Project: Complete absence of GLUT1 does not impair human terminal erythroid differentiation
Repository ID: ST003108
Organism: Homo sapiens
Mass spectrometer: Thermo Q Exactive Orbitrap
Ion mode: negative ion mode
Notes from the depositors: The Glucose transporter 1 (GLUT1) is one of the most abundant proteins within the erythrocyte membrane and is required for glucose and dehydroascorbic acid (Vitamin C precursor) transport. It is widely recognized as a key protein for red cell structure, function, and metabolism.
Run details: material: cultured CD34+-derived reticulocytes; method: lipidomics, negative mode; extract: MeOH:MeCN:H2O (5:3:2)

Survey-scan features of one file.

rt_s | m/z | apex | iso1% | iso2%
128 | 383.280 | 1.5e4 | - | -
128 | 254.221 | 1.3e4 | - | -
128 | 157.050 | 1.1e4 | - | -
128 | 690.215 | 5.3e4 | - | -
128 | 523.352 | 2.3e4 | - | -
128 | 357.192 | 1.8e4 | - | -
128 | 1159.167 | 1.5e4 | - | -
128 | 211.919 | 1.4e4 | - | -
128 | 459.243 | 1.2e4 | - | -
128 | 175.962 | 1.1e4 | - | -
129 | 498.263 | 9.0e4 | 26 | -
129 | 407.187 | 7.3e4 | - | -
129 | 410.162 | 6.6e4 | - | -
129 | 312.085 | 6.0e4 | - | -
129 | 674.184 | 5.4e4 | - | -
129 | 485.255 | 5.3e4 | - | -
129 | 147.789 | 4.5e4 | - | -
129 | 411.242 | 4.4e4 | - | -
129 | 183.011 | 3.2e4 | - | -
129 | 328.080 | 2.7e4 | - | -
129 | 611.359 | 2.6e4 | - | -
129 | 575.341 | 2.5e4 | - | -
129 | 474.262 | 2.3e4 | - | -
129 | 685.396 | 2.3e4 | - | -
129 | 235.969 | 2.1e4 | - | -
129 | 593.160 | 1.7e4 | - | -
129 | 216.853 | 1.4e4 | - | -
129 | 416.375 | 1.4e4 | - | -
129 | 172.829 | 1.3e4 | - | -
129 | 1028.157 | 1.3e4 | - | -
129 | 451.307 | 1.2e4 | - | -
129 | 199.901 | 1.1e4 | - | -
129 | 173.045 | 9.9e3 | - | -
129 | 250.145 | 1.6e5 | 15 | -
129 | 455.338 | 4.2e4 | - | -
129 | 347.259 | 2.5e4 | - | -
129 | 217.108 | 1.1e4 | - | -
130 | 619.349 | 1.6e4 | - | -
130 | 269.176 | 1.2e4 | - | -
130 | 131.034 | 1.1e4 | - | -
130 | 244.155 | 1.0e4 | - | -
130 | 237.950 | 9.6e3 | - | -
130 | 263.165 | 1.7e5 | 16 | -
130 | 339.182 | 7.8e4 | - | -
130 | 305.216 | 6.3e4 | - | -
130 | 620.344 | 5.7e4 | - | -
130 | 237.113 | 4.0e4 | - | -
130 | 608.357 | 3.6e4 | - | -
130 | 621.305 | 1.4e4 | - | -
130 | 159.065 | 1.3e4 | - | -
130 | 140.082 | 1.2e4 | - | -
130 | 139.075 | 1.1e4 | - | -
131 | 382.242 | 8.9e4 | 22 | -
131 | 249.186 | 6.1e4 | - | -
131 | 431.316 | 5.1e4 | - | -
131 | 593.026 | 3.9e4 | - | -
131 | 809.390 | 3.2e4 | - | -
131 | 571.290 | 2.9e4 | - | -
131 | 376.307 | 1.8e4 | - | -
131 | 349.239 | 1.4e4 | - | -
131 | 211.097 | 1.1e4 | - | -
131 | 406.242 | 9.7e4 | - | -
131 | 552.331 | 3.0e4 | - | -
131 | 403.195 | 1.9e4 | - | -
131 | 223.020 | 1.3e4 | - | -
131 | 238.948 | 1.2e4 | - | -
131 | 188.082 | 9.7e3 | - | -
132 | 566.310 | 4.4e4 | - | -
132 | 439.285 | 2.8e4 | - | -
132 | 510.320 | 2.5e4 | - | -
132 | 214.144 | 1.4e4 | - | -
132 | 163.060 | 1.2e4 | - | -
132 | 201.905 | 1.2e4 | - | -
132 | 381.262 | 1.0e4 | - | -
132 | 312.255 | 3.5e4 | - | -
132 | 613.033 | 2.7e4 | - | -
132 | 409.187 | 2.0e4 | - | -
132 | 196.097 | 1.3e4 | - | -
132 | 227.989 | 1.3e4 | - | -
132 | 204.026 | 1.2e4 | - | -
133 | 482.349 | 1.2e5 | - | -
133 | 669.401 | 9.7e4 | 38 | -
133 | 265.181 | 9.0e4 | - | -
133 | 615.296 | 5.6e4 | 44 | -
133 | 506.349 | 4.6e4 | - | -
133 | 585.344 | 4.1e4 | - | -
133 | 624.316 | 1.9e4 | - | -
133 | 202.108 | 1.4e4 | - | -
133 | 277.145 | 1.2e4 | - | -
133 | 157.050 | 1.2e4 | - | -
133 | 276.161 | 1.7e4 | - | -
133 | 237.186 | 1.6e4 | - | -
133 | 298.047 | 1.2e4 | - | -
133 | 135.894 | 1.2e4 | - | -
134 | 149.008 | 1.6e5 | - | -
134 | 522.283 | 5.3e4 | - | -
134 | 373.045 | 5.3e4 | 25 | -
134 | 450.359 | 5.0e4 | 29 | -
134 | 397.307 | 2.7e4 | - | -
134 | 166.039 | 2.5e4 | - | -
134 | 150.008 | 1.7e4 | - | -
134 | 683.323 | 5.5e4 | 37 | -
134 | 234.150 | 3.5e4 | - | -
134 | 575.341 | 3.0e4 | - | -
134 | 401.164 | 2.7e4 | - | -
134 | 167.037 | 1.8e4 | - | -
134 | 323.259 | 1.6e4 | - | -
134 | 449.327 | 1.4e4 | - | -
134 | 172.829 | 1.1e4 | - | -
134 | 284.162 | 9.7e3 | - | -
135 | 291.197 | 1.6e5 | 22 | -
135 | 307.195 | 1.1e5 | 18 | -
135 | 638.331 | 9.8e4 | 34 | -
135 | 639.263 | 2.8e4 | - | -
135 | 403.231 | 2.7e4 | - | -
135 | 303.200 | 2.6e4 | - | -
135 | 275.202 | 1.5e4 | - | -
135 | 221.118 | 1.5e4 | - | -
135 | 142.050 | 1.1e4 | - | -
135 | 309.244 | 3.5e4 | - | -
135 | 313.275 | 3.0e4 | - | -
135 | 380.247 | 1.1e4 | - | -
135 | 502.285 | 7.7e4 | 42 | -
135 | 582.282 | 2.8e4 | - | -
135 | 699.321 | 2.6e4 | - | -
135 | 460.245 | 1.8e4 | - | -
135 | 745.139 | 1.7e4 | - | -
135 | 630.341 | 1.5e4 | - | -
135 | 652.347 | 1.4e4 | - | -
135 | 329.249 | 1.3e4 | - | -
135 | 141.054 | 1.3e4 | - | -
135 | 152.910 | 1.2e4 | - | -
136 | 415.263 | 7.4e4 | - | -
136 | 513.310 | 5.5e4 | - | -
136 | 421.203 | 4.7e4 | - | -
136 | 424.177 | 4.2e4 | - | -
136 | 355.285 | 3.6e4 | - | -
136 | 557.335 | 3.1e4 | - | -
136 | 397.224 | 3.1e4 | - | -
136 | 136.056 | 3.1e4 | - | -
136 | 409.236 | 2.9e4 | - | -
136 | 581.321 | 2.9e4 | - | -
136 | 564.331 | 1.9e4 | - | -
136 | 201.858 | 1.8e4 | - | -
136 | 1115.212 | 1.2e4 | - | -
136 | 229.108 | 1.0e4 | - | -
136 | 504.309 | 1.5e5 | 30 | -
136 | 469.284 | 1.0e5 | - | -
136 | 358.242 | 7.3e4 | - | -
136 | 429.286 | 5.3e4 | - | -
136 | 285.244 | 3.4e4 | - | -
136 | 660.350 | 3.1e4 | - | -
136 | 357.192 | 2.1e4 | - | -
136 | 197.851 | 2.0e4 | - | -
136 | 295.189 | 1.6e4 | - | -
137 | 537.322 | 1.1e5 | 48 | -
137 | 600.318 | 3.2e4 | - | -
137 | 445.296 | 1.8e4 | - | -
137 | 437.327 | 1.8e4 | - | -
137 | 465.322 | 7.1e4 | 33 | -
137 | 343.249 | 2.1e4 | - | -
137 | 271.137 | 2.0e4 | - | -
137 | 431.316 | 1.6e4 | - | -
138 | 417.211 | 9.5e4 | 25 | -
138 | 597.344 | 8.7e4 | 46 | -
138 | 395.172 | 3.8e4 | - | -
138 | 650.404 | 2.5e4 | - | -
138 | 235.969 | 1.9e4 | - | -
138 | 571.349 | 1.8e4 | - | -
138 | 239.140 | 1.3e4 | - | -
138 | 305.249 | 1.6e5 | 24 | -
138 | 528.273 | 1.1e5 | 26 | -
138 | 524.335 | 9.2e4 | - | -
138 | 313.239 | 8.3e4 | 17 | -
138 | 321.220 | 5.4e4 | - | -
138 | 553.354 | 4.3e4 | - | -
138 | 508.364 | 3.2e4 | - | -
138 | 1093.613 | 2.7e4 | - | -
138 | 536.336 | 2.6e4 | - | -
138 | 411.290 | 1.9e4 | - | -
138 | 876.146 | 1.6e4 | - | -
138 | 257.103 | 1.5e4 | - | -
138 | 147.055 | 1.3e4 | - | -
138 | 253.144 | 1.2e4 | - | -
138 | 222.952 | 1.1e4 | - | -
138 | 458.349 | 1.1e5 | - | -
138 | 395.208 | 8.3e4 | - | -
138 | 355.089 | 3.7e4 | - | -
138 | 266.103 | 3.5e4 | - | -
138 | 255.228 | 3.5e4 | - | -
138 | 566.347 | 3.4e4 | - | -
138 | 381.261 | 2.7e4 | - | -
138 | 666.365 | 2.0e4 | - | -
138 | 628.362 | 1.8e4 | - | -
138 | 255.219 | 1.7e4 | - | -
138 | 177.102 | 1.4e4 | - | -
138 | 815.179 | 1.2e4 | - | -
138 | 231.943 | 1.2e4 | - | -
139 | 635.336 | 1.7e5 | 31 | 34
139 | 275.238 | 1.6e5 | - | -
